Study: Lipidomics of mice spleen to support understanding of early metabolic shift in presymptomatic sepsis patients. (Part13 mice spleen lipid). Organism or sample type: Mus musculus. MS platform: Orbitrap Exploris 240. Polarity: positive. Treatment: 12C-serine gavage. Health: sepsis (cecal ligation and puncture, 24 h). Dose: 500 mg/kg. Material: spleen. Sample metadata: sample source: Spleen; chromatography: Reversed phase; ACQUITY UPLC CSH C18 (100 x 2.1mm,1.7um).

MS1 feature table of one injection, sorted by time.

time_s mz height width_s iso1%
32 241.215 1.9e6 3 -
33 221.170 2.8e6 3 -
33 362.759 2.7e6 2 44
33 441.332 1.8e6 2 -
33 467.301 1.2e6 4 -
33 489.314 1.2e6 3 -
33 533.341 1.1e6 3 -
33 577.367 6.9e5 3 -
33 599.382 5.3e5 2 -
33 470.368 4.2e5 2 -
33 665.419 2.5e5 2 -
33 628.383 2.4e5 2 -
34 768.536 2.5e6 3 48
34 248.149 2.5e6 3 -
34 652.411 2.4e6 3 37
34 696.438 1.7e6 4 32
34 256.850 1.4e6 2 -
34 423.275 1.2e6 3 38
34 445.288 1.1e6 3 -
34 203.150 1.0e6 3 -
34 401.262 8.4e5 2 -
34 629.400 8.1e5 5 -
34 784.490 6.7e5 3 -
34 315.204 6.6e5 3 -
34 456.793 4.4e5 4 -
34 241.204 4.2e5 3 -
34 497.236 3.0e6 2 -
34 541.262 2.2e6 2 -
34 349.183 2.1e6 3 -
34 246.206 1.2e6 3 -
34 216.196 1.0e6 3 -
34 415.253 7.1e5 5 -
34 293.191 5.7e5 3 -
34 219.712 3.0e5 3 -
35 233.078 1.6e6 3 -
35 351.243 1.5e6 5 65
35 217.105 1.4e6 4 -
35 244.191 1.2e6 4 -
35 360.238 1.1e6 4 -
35 446.295 8.6e5 3 -
35 264.206 7.6e5 4 -
35 504.348 6.0e5 4 -
35 460.254 3.1e6 3 -
35 248.222 2.6e6 3 -
35 244.227 2.3e6 3 -
35 555.364 1.7e6 2 -
35 278.186 1.7e6 2 -
35 402.270 1.6e6 4 -
35 309.127 1.6e6 3 -
35 328.233 1.4e6 3 -
35 258.206 9.8e5 2 -
35 305.133 9.4e5 2 -
35 372.221 9.3e5 3 -
35 372.259 8.7e5 3 -
35 474.270 8.5e5 3 -
35 319.147 6.5e5 3 -
36 416.228 2.4e6 3 -
36 213.139 1.5e6 3 -
36 347.204 1.3e6 2 -
36 325.222 1.2e6 3 -
36 203.081 1.1e6 5 -
36 363.178 7.1e5 3 -
36 434.780 5.2e5 5 65
36 356.228 5.1e5 3 -
37 222.086 2.9e6 3 -
37 358.259 2.5e6 5 26
37 574.285 2.3e6 3 32
37 329.064 1.5e6 3 -
37 419.775 1.3e6 3 -
37 655.399 1.0e6 3 52
37 298.201 9.6e5 3 -
37 294.861 8.3e5 3 -
37 576.369 7.4e5 2 65
37 240.080 5.7e5 5 -
37 216.123 4.3e5 5 -
37 398.770 1.6e6 2 -
37 796.531 1.2e6 3 -
37 414.336 1.1e6 3 -
37 337.105 6.3e5 4 -
38 224.084 3.0e6 5 -
38 468.199 1.6e6 3 -
38 251.185 9.8e5 4 -
38 203.118 8.5e5 2 -
38 327.067 7.6e5 4 -
38 469.162 5.7e5 5 -
38 300.181 4.9e5 6 -
38 645.937 3.8e5 5 -
39 309.227 1.3e6 5 -
39 226.180 1.1e6 5 -
39 298.216 9.8e5 5 -
39 236.024 9.0e5 3 -
39 226.081 8.2e5 4 -
39 247.144 6.7e5 5 -
39 641.437 5.9e5 3 -
39 238.023 5.1e5 3 -
39 405.224 3.5e5 5 -
39 393.009 3.1e5 3 -
39 282.996 3.1e5 3 -
39 982.583 2.7e5 3 -
39 357.215 2.3e6 5 49
39 367.269 2.0e6 5 19
39 375.210 1.7e6 6 36
39 384.296 1.5e6 5 -
39 467.146 7.6e5 4 -
39 751.377 7.3e5 3 -
39 391.010 5.7e5 4 -
39 429.220 4.7e5 4 -
39 237.069 3.8e5 3 -
39 438.417 3.8e5 5 -
39 304.264 3.7e5 3 -
39 233.074 3.6e5 4 -
39 540.860 3.2e5 3 -
39 211.053 2.7e5 4 -
39 347.183 2.6e5 4 -
40 292.263 2.7e6 5 21
40 724.966 2.0e6 4 100
40 266.152 1.1e6 5 -
40 445.971 1.1e6 7 54
40 207.159 7.2e5 4 -
40 442.337 6.4e5 5 -
40 235.090 5.6e5 5 -
40 698.390 5.3e5 5 -
40 367.098 4.5e5 3 -
40 267.149 4.4e5 4 -
40 429.190 3.6e5 4 -
40 598.375 3.0e5 3 -
40 352.169 2.8e5 3 -
40 210.087 2.6e5 4 -
40 371.101 2.5e5 5 -
40 249.069 2.3e5 3 -
41 483.647 1.7e6 4 75
41 667.950 1.6e6 6 84
41 399.070 1.3e6 3 -
41 430.961 4.7e5 3 -
41 220.146 4.2e5 4 -
41 438.321 2.8e5 3 -
41 219.712 8.5e5 5 -
41 401.068 7.5e5 3 -
41 431.042 6.3e5 3 -
41 499.808 4.7e5 3 -
41 628.388 4.0e5 3 -
42 439.101 2.6e6 3 14
42 228.196 1.7e6 5 17
42 996.600 1.1e6 10 -
42 445.057 6.0e5 3 -
42 377.192 4.9e5 4 -
42 211.169 4.3e5 5 -
42 712.413 3.2e5 3 -
42 442.102 3.2e5 3 -
43 263.085 1.6e6 2 -
43 249.106 1.3e6 3 -
43 475.066 8.3e5 2 -
43 498.804 2.3e6 10 -
43 308.028 2.0e6 5 -
43 206.078 1.2e6 4 -
44 297.105 2.7e6 2 -
44 441.208 2.0e6 5 -
44 477.380 1.9e6 3 -
44 476.265 1.4e6 5 -
44 227.453 9.8e5 5 -
45 325.026 2.1e6 3 -
45 500.302 1.7e6 5 -
45 227.448 1.5e6 5 -
45 633.299 1.3e6 3 -
45 289.191 2.4e6 4 -
45 703.395 2.4e6 3 -
45 472.290 1.9e6 3 -
45 341.089 1.9e6 4 -
45 499.305 1.8e6 9 -
45 910.491 1.8e6 3 -
45 627.385 1.5e6 9 -
45 483.249 1.5e6 5 -
46 664.323 2.9e6 3 -
46 473.264 2.5e6 5 -
46 277.083 1.1e6 2 -
47 208.072 2.6e6 3 -
47 223.064 2.5e6 7 -
47 228.269 2.3e6 3 -
47 514.297 1.9e6 7 23
47 530.311 1.7e6 4 -
47 385.201 9.9e5 3 -
48 272.259 8.7e5 3 -
48 219.712 5.7e5 7 -
48 283.175 3.6e5 4 -
49 271.274 1.4e6 3 16
49 495.304 6.4e5 3 52
49 725.970 5.3e5 3 -
49 434.032 3.9e5 9 -
49 296.105 3.2e5 3 -
49 202.180 3.0e5 2 -
49 301.285 1.8e6 3 24
49 390.219 1.5e6 3 -
49 540.029 8.7e5 5 79
49 214.253 6.5e5 3 -
49 282.114 5.1e5 3 -
50 288.290 8.5e5 7 -
50 755.469 3.7e5 5 -
50 910.563 3.5e5 3 -
50 405.524 2.6e5 6 -
50 472.307 1.2e6 3 33
50 335.133 9.4e5 5 25
50 399.217 6.3e5 3 25
50 381.120 3.8e5 3 -
50 570.283 3.3e5 4 -
50 471.340 3.0e5 3 -
50 300.145 3.0e5 36 -
51 253.180 6.6e5 3 -
51 427.314 4.0e5 4 50
51 449.327 4.0e5 3 52
51 407.136 3.5e5 4 -
51 880.620 2.9e5 4 -
52 792.568 1.0e6 5 41
52 307.032 8.8e5 4 -
52 533.285 7.2e5 5 32
52 460.198 6.5e5 4 31
52 253.264 5.0e5 3 -
52 309.030 5.0e5 4 -
52 477.223 5.0e5 5 -
52 836.594 5.0e5 5 45
52 452.322 4.6e5 3 -
52 437.374 3.4e5 4 -
52 505.255 2.7e5 4 -
52 209.154 2.6e5 5 -
53 567.364 1.8e6 4 32
53 414.228 1.3e6 4 -
53 304.300 1.2e6 4 25
53 339.153 1.1e6 5 19
53 230.248 7.6e5 4 -
53 283.126 7.4e5 5 18
53 263.128 6.0e5 4 23
53 225.060 5.1e5 4 -
53 442.258 4.9e5 3 35
53 353.049 3.8e5 3 -
53 298.082 3.1e5 3 -
53 405.301 2.4e5 5 -
53 297.082 1.7e6 4 -
53 748.542 1.6e6 5 41
53 516.332 1.3e6 3 28
53 578.040 8.7e5 10 102
53 225.043 8.3e5 4 -
53 530.348 7.5e5 4 33
53 224.062 6.3e5 4 -
53 337.075 5.1e5 3 29
53 331.217 4.2e5 4 27
53 251.128 3.4e5 3 -
53 299.079 3.1e5 3 -
53 804.491 2.5e5 9 -
53 315.093 2.4e5 3 -
54 704.516 2.2e6 5 40
54 478.236 1.1e6 3 28
54 450.204 9.9e5 3 25
54 866.556 6.9e5 9 88
54 542.324 4.5e5 4 -
54 641.396 4.3e5 7 35
54 430.259 3.3e5 5 -
54 492.251 3.3e5 3 -
54 428.280 2.8e5 3 -
54 552.353 2.5e5 4 -
54 522.282 2.4e5 3 -
54 660.489 2.6e6 5 39
54 265.079 9.2e5 4 16
55 616.463 3.1e6 5 32
56 350.173 7.2e5 4 23
56 440.338 3.3e5 4 -
56 500.361 3.1e5 5 53
56 433.781 2.9e5 9 -
56 310.235 8.5e5 3 16
56 512.416 6.7e5 5 30
56 456.335 5.1e5 5 58
56 384.192 5.0e5 4 34
56 478.348 4.7e5 4 46
56 556.442 4.3e5 5 32
56 894.636 3.9e5 5 44
56 536.372 3.5e5 4 35
56 680.426 2.4e5 3 -
57 468.389 7.3e5 4 26
57 850.609 6.0e5 5 52
57 434.322 5.5e5 5 48
57 424.363 3.6e5 7 -
57 514.358 3.4e5 5 57
57 518.324 3.2e5 4 32
57 243.095 2.3e5 4 -
58 806.584 1.2e6 5 44
58 492.345 4.7e5 4 59
58 412.309 3.6e5 6 47
58 966.657 2.6e5 3 46
58 440.358 2.9e6 6 29
58 302.305 4.7e5 3 -
58 922.630 4.4e5 4 49
59 762.557 1.8e6 5 44
59 503.114 1.7e6 5 32
59 470.332 7.5e5 4 52
59 565.036 5.1e5 5 28
59 244.227 4.8e5 3 -
59 371.327 4.2e5 4 -
59 269.248 2.4e5 4 -
60 718.531 2.5e6 5 37
60 396.332 2.3e6 8 24
60 372.311 1.5e6 5 24
60 878.604 8.9e5 4 47
60 379.306 7.2e5 5 -
60 448.319 6.6e5 4 41
60 468.308 3.5e5 7 -
60 300.290 2.6e5 3 -
60 452.395 2.5e5 11 31
60 834.578 1.7e6 4 48
60 442.295 1.5e6 3 29
60 305.168 6.3e5 3 19
60 369.206 5.8e5 3 21
60 426.305 3.2e5 3 60
60 313.321 3.1e5 3 -
60 309.242 3.0e5 5 -
61 790.552 3.0e6 4 46
61 335.279 1.9e6 5 18
61 299.306 1.1e6 3 24
61 425.775 8.2e5 7 51
61 352.306 7.9e5 5 25
61 633.351 5.6e5 4 27
61 325.237 4.5e5 5 20
61 285.161 4.0e5 3 -
61 408.369 3.8e5 9 23
61 349.235 3.4e5 5 -
61 347.220 3.2e5 3 -
61 229.099 2.8e5 3 -
61 380.337 2.6e5 4 -
62 850.542 1.4e6 7 61
62 293.211 6.0e5 5 23
62 485.356 3.4e5 5 -
62 370.295 3.0e5 5 -
62 313.237 2.8e5 3 -
62 353.230 2.6e5 4 -
62 331.248 2.5e5 3 -
62 307.227 2.4e5 4 -
62 329.316 1.2e6 4 22
62 416.337 1.0e6 4 22
62 277.216 7.8e5 4 19
62 566.321 7.3e5 4 -
62 521.657 5.6e5 6 79
62 374.327 4.0e5 3 -
62 430.405 4.0e5 3 32
62 432.368 3.9e5 5 -
62 316.321 3.8e5 7 -
62 463.343 2.5e5 5 -
63 355.284 9.9e5 5 27
63 398.326 9.0e5 4 25
63 781.982 8.4e5 6 85
63 515.261 4.1e5 4 -
63 228.269 3.7e5 5 -
63 504.827 3.3e5 9 -
63 628.292 3.2e5 4 -
64 864.626 3.4e5 6 74
64 478.177 2.7e5 5 -
64 301.058 2.6e6 3 15
64 227.022 1.3e6 4 -
64 207.033 9.0e5 3 -
64 283.047 8.3e5 3 -
64 448.186 6.6e5 4 34
64 203.086 6.3e5 4 -
64 226.042 6.3e5 4 -
64 542.322 6.2e5 4 -
64 322.077 6.1e5 3 -
64 420.154 4.9e5 4 41
64 393.106 3.9e5 4 -
64 250.038 3.7e5 4 -
64 604.293 3.4e5 4 -
64 283.030 3.3e5 5 -
64 229.001 3.2e5 3 -
64 338.230 2.9e5 3 -
64 810.556 2.7e5 4 57
64 1008.144 2.7e5 9 70
64 471.075 2.4e5 3 -
65 355.070 3.0e6 4 26
65 570.356 2.4e6 3 31
65 554.288 1.9e6 3 32
65 248.059 1.4e6 3 -
65 282.050 8.6e5 4 -
65 406.138 7.7e5 3 -
65 227.040 6.3e5 3 -
65 341.109 6.2e5 4 -
65 572.335 5.8e5 4 -
65 672.434 5.5e5 8 126
65 820.599 5.3e5 5 39
65 316.285 4.6e5 3 -
65 766.532 3.8e5 5 50
65 505.078 3.0e5 6 -
65 549.045 3.0e5 4 -
66 448.342 9.5e5 4 25
66 233.190 6.3e5 3 -
66 524.276 2.8e5 2 -
66 443.237 2.4e5 3 -
66 306.181 2.4e5 3 -
66 620.358 1.4e6 3 45
66 564.295 1.3e6 4 39
66 442.353 8.2e5 4 27
66 776.573 7.0e5 6 -
66 592.328 6.4e5 3 -
66 722.505 5.5e5 4 37
66 547.269 3.8e5 3 -
67 732.547 1.1e6 5 43
67 332.331 7.0e5 3 26
